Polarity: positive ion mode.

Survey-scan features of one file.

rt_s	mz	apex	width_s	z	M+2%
572	100.956	3.0e0	6	-	-
573	112.959	1.3e1	7	-	-
573	114.978	1.1e1	5	-	-
573	101.073	5.1e0	6	-	-
576	114.971	1.2e1	8	-	-
576	130.009	7.1e0	4	-	-
576	113.018	1.2e1	6	-	-
576	155.972	3.0e0	5	-	-
577	184.987	2.7e1	4	-	-
577	258.888	1.7e1	9	-	-
578	117.961	9.1e0	6	-	-
578	274.862	6.1e0	3	-	-
579	111.523	2.3e1	5	-	-
579	171.995	1.7e1	6	-	-
580	115.965	2.8e1	6	-	-
580	113.015	1.3e1	6	-	-
581	111.985	2.2e1	5	-	-
581	100.957	3.0e0	4	-	-
581	143.960	2.6e1	8	-	-
581	243.884	1.0e1	6	-	-
582	140.997	1.4e1	4	-	-
582	101.005	3.0e0	6	-	-
582	148.969	4.1e0	3	-	-
583	165.995	9.1e0	5	-	-
583	101.508	3.0e0	4	-	-
584	111.519	2.3e1	4	-	-
584	159.967	1.8e1	18	-	-
584	112.519	1.3e1	11	-	-
584	101.013	4.1e0	7	-	-
585	145.947	1.8e1	7	-	-
586	101.073	6.1e0	4	-	-
587	115.969	1.8e1	5	-	-
587	142.964	5.1e0	5	-	-
588	141.005	1.0e1	3	-	-
588	183.083	8.9e0	4	-	-
589	171.996	1.4e1	3	-	-
589	199.992	6.1e0	4	-	-
589	126.971	6.1e0	5	-	-
589	169.978	1.5e1	3	-	-
590	139.990	3.1e1	16	-	-
590	111.980	1.1e1	4	-	-
590	160.958	3.0e0	3	-	-
590	154.999	2.4e1	5	-	-
590	114.970	1.1e1	5	-	-
590	112.516	1.1e1	4	-	-
590	102.089	6.4e0	4	-	-
590	130.014	5.2e0	7	-	-
590	101.507	5.1e0	7	-	-
591	113.014	1.5e1	12	-	-
591	137.961	4.1e0	6	-	-
591	102.011	4.1e0	4	-	-
591	275.190	5.1e0	3	-	-
592	158.003	1.7e1	5	-	-
592	117.967	1.0e1	5	-	-
592	100.008	7.1e0	5	-	-
592	241.889	3.0e1	12	-	-
592	176.974	5.1e0	5	-	-
592	110.961	2.0e0	5	-	-
593	115.965	2.2e1	10	-	-
593	165.993	9.1e0	3	-	-
593	101.005	4.1e0	6	-	-
594	143.958	1.7e1	6	-	-
594	258.896	1.7e1	4	-	-
594	112.960	1.6e1	9	-	-
594	262.898	5.1e0	4	-	-
594	147.968	6.1e0	4	-	-
595	154.995	2.0e1	4	-	-
595	139.992	2.9e1	6	-	-
596	112.133	2.0e0	4	-	-
597	130.010	8.1e0	10	-	-
597	146.995	2.0e0	3	-	-
597	101.074	7.1e0	4	-	-
597	114.019	4.1e0	3	-	-
598	100.956	4.4e0	6	-	-
598	111.522	2.0e1	14	-	-
598	101.971	4.1e0	8	-	-
599	169.981	1.6e1	3	-	-
599	165.986	9.1e0	3	-	-
599	121.960	3.0e0	7	-	-
600	187.958	6.1e0	5	-	-
600	115.968	2.6e1	9	-	-
600	145.934	2.3e1	10	-	-
601	171.998	1.5e1	9	-	-
601	284.921	6.1e0	7	-	-
602	139.988	3.0e1	5	-	-
602	113.017	9.3e0	6	-	-
602	114.974	9.1e0	3	-	-
603	154.991	2.4e1	6	-	-
603	137.979	6.7e0	3	-	-
603	185.998	4.1e0	4	-	-
603	158.002	1.2e1	7	-	-
604	133.935	2.0e0	4	-	-
604	129.959	3.0e0	5	-	-
604	129.126	3.0e0	3	-	-
605	114.969	8.9e0	4	-	-
605	102.091	6.2e0	7	-	-
605	163.991	4.1e0	4	-	-
605	125.964	4.1e0	4	-	-
605	437.192	3.0e0	3	-	-
605	140.998	1.1e1	2	-	-
